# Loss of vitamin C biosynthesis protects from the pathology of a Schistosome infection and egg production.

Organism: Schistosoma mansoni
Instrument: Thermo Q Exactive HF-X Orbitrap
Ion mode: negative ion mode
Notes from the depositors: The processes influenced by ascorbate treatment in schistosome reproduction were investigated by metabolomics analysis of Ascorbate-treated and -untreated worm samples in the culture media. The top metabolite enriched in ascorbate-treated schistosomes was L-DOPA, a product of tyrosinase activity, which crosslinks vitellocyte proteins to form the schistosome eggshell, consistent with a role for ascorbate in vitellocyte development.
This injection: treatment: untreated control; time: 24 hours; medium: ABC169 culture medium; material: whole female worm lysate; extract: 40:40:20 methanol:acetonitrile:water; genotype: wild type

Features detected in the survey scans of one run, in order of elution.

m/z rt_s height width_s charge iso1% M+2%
280.926 452 1.7e5 16 - - -
232.979 452 1.3e5 9 - - -
231.099 453 1.8e6 15 - - -
131.046 453 4.7e5 9 - - -
195.811 453 4.4e5 9 - - -
197.808 453 4.0e5 11 - - -
399.144 453 2.7e5 8 - - -
287.054 453 2.4e5 9 - - -
157.006 453 2.2e5 26 - - -
121.032 453 1.8e5 8 - - -
262.976 453 1.5e5 11 - - -
201.077 453 1.4e5 6 - - -
165.015 454 9.1e5 7 - - -
302.136 454 4.2e5 8 - - -
736.034 454 2.3e5 12 - - -
753.233 454 2.2e5 10 - - -
359.157 454 1.8e5 10 - - -
278.929 454 1.5e5 14 - - -
80.917 454 1.0e5 6 - - -
94.925 455 1.5e6 14 - - -
258.921 455 5.6e5 9 - - -
218.994 455 5.1e5 14 - - -
330.919 455 5.0e5 9 - - -
576.030 455 4.5e5 9 - - -
77.040 455 4.3e5 9 - - -
136.863 455 3.7e5 7 - - -
720.061 455 3.6e5 7 - - -
435.173 455 2.9e5 10 - - -
156.005 455 2.8e5 80 - - -
199.170 455 2.8e5 26 - - -
276.932 455 2.6e5 8 - - -
176.056 455 2.5e5 9 - - -
312.909 455 2.0e5 14 - - -
245.089 455 1.9e5 7 - - -
327.181 455 1.9e5 12 - - -
165.011 455 1.6e5 8 - - -
248.054 455 1.6e5 9 - - -
224.166 455 1.2e5 6 - - -
171.833 455 1.0e5 8 - - -
581.231 455 1.0e5 7 - - -
92.928 456 2.2e6 15 - - -
203.021 456 2.0e6 12 - - -
208.935 456 1.9e6 12 - - -
132.954 456 1.1e6 7 - - -
210.932 456 7.1e5 10 - - -
110.899 456 6.0e5 12 - - -
313.113 456 5.8e5 10 - - -
246.057 456 4.4e5 14 - - -
134.866 456 3.5e5 18 - - -
188.068 456 2.7e5 8 - - -
167.837 456 2.7e5 8 - - -
145.071 456 2.6e5 12 - - -
297.244 456 2.5e5 47 - - -
364.118 456 2.5e5 7 - - -
112.051 456 2.1e5 27 - - -
189.040 456 2.1e5 16 - - -
260.979 456 1.8e5 9 - - -
140.035 456 1.6e5 27 - - -
598.012 456 1.4e5 10 - - -
128.008 456 1.4e5 23 - - -
78.919 456 1.3e5 6 - - -
164.035 456 1.2e5 5 - - -
722.058 456 1.1e5 9 - - -
130.957 457 2.5e6 9 - - -
377.086 457 2.0e6 12 1 15 38
145.094 457 1.9e6 5 - - -
132.868 457 1.6e6 11 - - -
108.902 457 8.2e5 15 - - -
134.865 457 8.1e5 10 - - -
698.079 457 5.3e5 11 1 24 24
205.018 457 5.3e5 14 - - -
145.066 457 4.8e5 9 - - -
101.072 457 4.7e5 12 - - -
332.916 457 4.0e5 5 - - -
136.892 457 3.8e5 11 - - -
308.099 457 3.7e5 8 - - -
198.954 457 3.4e5 9 - - -
94.990 457 3.1e5 11 - - -
196.065 457 2.7e5 17 - - -
578.027 457 2.1e5 9 - - -
329.923 457 2.1e5 6 - - -
228.051 457 2.0e5 9 - - -
209.934 457 1.9e5 9 - - -
309.171 457 1.9e5 17 - - -
257.925 457 1.9e5 9 - - -
401.168 457 1.5e5 9 - - -
171.834 457 1.4e5 9 - - -
157.062 457 1.2e5 16 - - -
331.072 457 1.2e5 8 - - -
181.038 459 2.7e6 9 - - -
98.967 459 1.6e6 14 - - -
183.035 459 9.5e5 10 - - -
93.034 459 8.3e5 19 - - -
134.895 459 7.5e5 15 - - -
79.957 459 3.3e5 6 - - -
166.039 459 3.0e5 8 - - -
107.025 459 2.4e5 12 - - -
96.987 459 2.2e5 7 - - -
155.038 459 1.5e5 30 - - -
165.578 459 1.4e5 11 - - -
119.032 459 1.1e5 11 - - -
101.061 460 1.4e6 6 - - -
130.062 460 1.0e6 14 - - -
288.120 460 8.5e5 9 - - -
291.131 460 5.9e5 8 - - -
77.040 460 5.3e5 9 - - -
125.035 460 4.5e5 10 - - -
162.839 460 3.6e5 11 - - -
487.178 460 2.7e5 10 - - -
239.962 460 2.2e5 8 - - -
319.027 460 1.8e5 14 - - -
89.040 460 1.7e5 39 - - -
84.045 460 1.5e5 7 - - -
132.946 460 1.3e5 6 - - -
220.992 460 1.2e5 11 - - -
122.033 461 3.3e6 18 1 3 -
164.980 461 2.1e6 15 1 9 -
146.059 461 8.1e5 11 - - -
121.005 461 5.8e5 10 - - -
202.006 461 4.8e5 8 - - -
121.032 461 3.6e5 15 - - -
121.026 461 2.8e5 16 - - -
89.009 461 1.8e5 32 - - -
248.973 461 1.7e5 24 - - -
137.967 461 1.6e5 24 - - -
204.003 461 1.5e5 5 - - -
333.075 461 1.4e5 7 - - -
82.030 461 1.1e5 9 - - -
118.969 461 9.9e4 10 - - -
165.007 462 3.9e5 8 - - -
227.065 462 3.0e5 7 - - -
165.033 462 2.9e5 15 - - -
225.985 462 2.4e5 7 - - -
121.026 462 2.0e5 10 - - -
121.033 462 1.8e5 9 - - -
369.042 463 1.8e6 9 - - -
145.029 463 1.1e6 14 - - -
223.988 463 8.2e5 9 - - -
341.109 463 7.0e5 10 - - -
156.999 463 4.8e5 22 - - -
121.004 463 4.5e5 17 - - -
185.082 463 1.6e5 25 - - -
118.992 463 1.3e5 24 - - -
165.059 464 2.0e6 14 - - -
167.026 464 8.2e5 15 - - -
371.039 464 7.1e5 8 - - -
156.001 464 6.6e5 35 - - -
167.044 464 4.0e5 7 - - -
76.970 464 2.8e5 36 - - -
165.036 464 2.7e5 12 - - -
159.066 464 2.5e5 49 - - -
126.003 464 1.7e5 6 - - -
185.155 464 1.6e5 33 - - -
404.014 464 1.2e5 10 - - -
333.066 465 2.1e6 9 1 8 9
79.957 465 7.1e5 10 - - -
88.056 465 5.2e5 18 - - -
149.002 465 4.4e5 11 - - -
355.048 465 4.1e5 9 - - -
500.102 465 3.5e5 8 - - -
248.032 465 2.9e5 7 - - -
381.085 465 2.3e5 9 - - -
256.130 465 2.2e5 16 - - -
106.981 465 1.8e5 10 - - -
159.103 465 1.2e5 49 - - -
243.027 465 1.2e5 11 - - -
172.958 467 1.5e6 52 - - -
173.082 467 3.9e5 11 - - -
96.009 467 1.6e5 36 - - -
371.021 467 1.6e5 9 - - -
154.966 467 1.5e5 30 - - -
548.121 467 1.3e5 9 - - -
264.006 467 1.1e5 5 - - -
829.139 468 6.2e5 8 1 26 -
165.989 468 5.9e5 10 - - -
114.020 468 5.7e5 19 - - -
165.040 468 5.1e5 7 1 19 -
154.947 468 3.1e5 34 - - -
188.011 468 2.6e5 8 - - -
680.129 468 2.4e5 7 - - -
408.012 468 2.3e5 8 - - -
244.965 468 1.1e5 13 - - -
96.977 468 9.7e4 28 - - -
320.092 469 7.4e5 9 - - -
513.092 469 6.4e5 9 - - -
387.152 469 3.0e5 7 - - -
256.094 469 2.1e5 13 - - -
535.074 469 1.7e5 11 - - -
339.200 469 1.6e5 22 - - -
170.985 469 1.6e5 5 - - -
394.147 469 1.3e5 15 - - -
158.046 469 1.2e5 35 - - -
316.116 469 1.0e5 27 - - -
73.568 469 1.0e5 8 - - -
572.080 470 1.6e6 8 1 17 -
113.036 470 7.2e5 12 - - -
146.048 470 6.8e5 7 - - -
243.099 470 5.8e5 14 - - -
562.036 470 2.4e5 10 - - -
473.113 470 2.2e5 11 - - -
346.178 470 1.8e5 7 - - -
255.225 470 1.7e5 27 - - -
578.009 470 1.7e5 10 - - -
321.049 470 1.4e5 6 - - -
406.023 470 1.3e5 7 - - -
275.102 470 1.2e5 9 - - -
1009.165 470 1.2e5 7 - - -
119.059 470 1.2e5 10 - - -
214.072 471 2.7e5 7 - - -
306.070 471 2.7e5 7 - - -
240.970 471 1.8e5 44 - - -
150.034 471 1.6e5 14 - - -
693.119 471 1.6e5 7 - - -
346.174 471 1.5e5 14 - - -
223.028 471 1.1e5 16 - - -
173.118 471 1.1e5 11 - - -
102.056 472 3.1e6 8 - - -
354.131 472 8.0e5 18 1 17 -
287.054 472 6.4e5 8 - - -
378.098 472 2.6e5 8 - - -
323.038 472 2.5e5 10 - - -
295.043 472 1.4e5 6 - - -
293.176 472 1.1e5 14 - - -
215.056 472 1.0e5 14 - - -
421.158 473 3.3e5 9 - - -
210.932 473 3.1e5 22 - - -
129.092 473 1.6e5 58 - - -
187.061 473 1.6e5 11 - - -
119.011 473 1.1e5 8 - - -
306.068 475 3.9e5 8 - - -
401.168 475 2.4e5 11 - - -
232.979 475 1.8e5 28 - - -
187.109 475 1.5e5 9 - - -
160.007 475 1.4e5 25 - - -
228.049 475 1.0e5 7 - - -
123.056 475 1.0e5 22 - - -
101.061 476 1.9e6 30 - - -
321.130 476 5.3e5 23 - - -
307.075 476 5.1e5 13 - - -
306.175 476 3.9e5 10 - - -
350.049 476 3.6e5 10 - - -
214.106 476 2.2e5 7 - - -
203.056 476 1.6e5 33 - - -
327.181 476 1.3e5 11 - - -
561.111 476 1.3e5 14 - - -
89.040 476 1.2e5 7 - - -
359.157 476 1.1e5 11 - - -
195.051 477 1.9e6 11 1 7 -
521.132 477 4.0e5 9 - - -
315.081 477 2.9e5 9 - - -
254.078 477 2.7e5 16 - - -
448.168 477 2.6e5 11 - - -
152.996 477 1.7e5 10 - - -
186.038 477 1.1e5 10 - - -
350.041 477 1.1e5 14 - - -
399.058 477 1.0e5 7 - - -
235.954 477 1.0e5 11 - - -
286.105 477 1.0e5 24 - - -
78.959 478 8.5e5 7 - - -
146.013 478 7.4e5 7 - - -
225.099 478 3.7e5 11 - - -
383.084 478 3.7e5 8 - - -
126.017 478 3.5e5 69 - - -
299.025 478 3.2e5 18 - - -
102.058 478 2.7e5 11 - - -
318.077 478 2.5e5 8 - - -
543.114 478 2.4e5 6 - - -
405.066 478 2.2e5 5 - - -
320.011 478 1.8e5 13 - - -
318.022 478 1.5e5 8 - - -
377.002 478 1.4e5 8 - - -
158.989 478 1.3e5 23 - - -
271.228 478 1.2e5 25 - - -
136.048 478 1.2e5 25 - - -
172.106 478 1.0e5 24 - - -
286.912 478 1.0e5 11 - - -
285.986 478 1.0e5 8 - - -
283.176 478 9.8e4 51 - - -
228.051 479 3.3e5 8 - - -
275.054 479 2.8e5 13 - - -
140.012 479 2.6e5 11 - - -
278.001 479 2.4e5 11 - - -
451.086 479 2.0e5 6 - - -
277.051 479 1.1e5 17 - - -
203.023 479 1.0e5 6 - - -
209.934 479 1.0e5 14 - - -
305.045 480 4.8e5 23 1 19 -
391.147 480 4.3e5 8 - - -
72.009 480 3.8e5 10 - - -
296.052 480 3.1e5 8 - - -
236.031 480 2.6e5 9 - - -
214.108 480 2.0e5 6 - - -
388.014 480 1.5e5 8 - - -
215.046 480 1.4e5 7 - - -
341.073 480 1.3e5 6 - - -
556.165 481 6.2e5 10 1 25 -
111.009 481 2.4e5 37 - - -
172.036 481 2.3e5 6 - - -
854.027 481 2.2e5 6 - - -
207.051 481 1.3e5 38 - - -
583.093 481 1.3e5 10 - - -
165.059 481 1.0e5 11 - - -
249.055 482 2.6e6 9 1 8 4
171.077 482 4.3e5 10 - - -
139.007 482 2.9e5 46 - - -
88.056 482 2.6e5 8 - - -
255.310 482 1.8e5 34 - - -
343.091 482 1.8e5 8 - - -
119.059 482 1.4e5 11 - - -
446.151 482 1.3e5 11 - - -
89.040 482 1.3e5 10 - - -
114.079 482 1.1e5 23 - - -
229.083 482 1.0e5 16 - - -
155.038 482 1.0e5 34 - - -
174.088 484 4.0e5 9 - - -
131.082 484 3.2e5 9 - - -
246.146 484 1.3e5 24 - - -
345.080 484 1.1e5 8 - - -
168.043 485 1.9e6 7 - - -
78.959 485 1.6e6 7 - - -
161.045 485 8.5e5 8 - - -
216.051 485 5.3e5 18 - - -
199.072 485 2.7e5 27 - - -
243.028 485 1.8e5 8 - - -
172.062 485 1.7e5 16 - - -
122.985 485 1.3e5 13 - - -
244.059 485 1.3e5 11 - - -
217.083 486 3.2e6 10 1 8 -
242.080 486 2.7e6 8 1 6 -
347.053 486 6.2e5 10 - - -
424.033 486 5.5e5 8 - - -
296.086 486 4.1e5 8 - - -
693.119 486 3.9e5 7 - - -
312.061 486 2.3e5 3 - - -
256.094 486 2.0e5 9 - - -
182.059 486 1.6e5 7 - - -
715.101 486 1.6e5 8 - - -
621.167 486 1.5e5 6 - - -
323.092 486 1.4e5 9 - - -
340.064 486 1.1e5 20 - - -
275.102 486 1.1e5 9 - - -
688.173 487 8.5e5 8 1 24 -
307.115 487 6.6e5 17 1 15 -
428.059 487 4.1e5 10 - - -
368.038 487 3.0e5 8 - - -
444.033 487 2.3e5 8 - - -
211.134 487 1.1e5 13 - - -
404.014 487 1.1e5 8 - - -
204.030 487 1.1e5 8 - - -
86.515 487 9.8e4 9 - - -
78.959 488 1.6e6 9 - - -
474.146 488 9.1e5 11 1 20 -
146.048 488 5.9e5 13 - - -
653.140 488 4.5e5 7 - - -
664.118 488 2.8e5 19 - - -
328.115 488 2.7e5 9 - - -
483.133 488 1.9e5 11 - - -
531.078 488 1.7e5 10 - - -
213.088 488 1.7e5 9 - - -
255.225 488 1.4e5 30 - - -
691.095 488 1.0e5 10 - - -
257.078 489 3.1e6 14 1 10 -
453.102 489 1.5e6 8 1 17 -
218.067 489 1.3e6 11 1 9 -
188.963 489 4.6e5 14 - - -
266.940 489 3.4e5 18 - - -
306.066 489 3.1e5 6 - - -
437.097 489 2.8e5 11 - - -
245.078 489 2.1e5 6 - - -
172.830 489 1.2e5 13 - - -
499.106 489 1.0e5 7 - - -
377.086 490 2.4e6 14 1 13 32
110.985 490 1.9e6 11 - - -
675.122 490 2.2e5 10 - - -
193.035 490 2.1e5 14 - - -
499.204 490 1.9e5 9 - - -
210.088 490 1.9e5 18 - - -
253.217 490 1.5e5 44 - - -
423.030 490 1.3e5 13 - - -
335.075 490 1.3e5 10 - - -
244.965 490 1.1e5 11 - - -
423.112 490 1.1e5 9 - - -
272.089 492 2.5e6 11 1 11 -
328.059 492 1.9e6 10 - - -
307.075 492 5.2e5 9 - - -
288.066 492 4.5e5 8 - - -
404.105 492 4.0e5 11 1 17 -
143.046 492 2.3e5 8 - - -
216.135 492 2.0e5 9 - - -
301.966 492 1.6e5 14 - - -
242.967 492 1.5e5 19 - - -
635.142 492 1.5e5 8 - - -
369.987 492 1.4e5 10 - - -
239.068 492 1.3e5 11 - - -
648.192 492 1.2e5 5 - - -
121.039 492 1.0e5 59 - - -
304.115 493 9.9e5 9 1 13 -
344.033 493 8.1e5 10 1 13 7
367.990 493 2.8e5 8 - - -
221.067 493 2.5e5 36 - - -
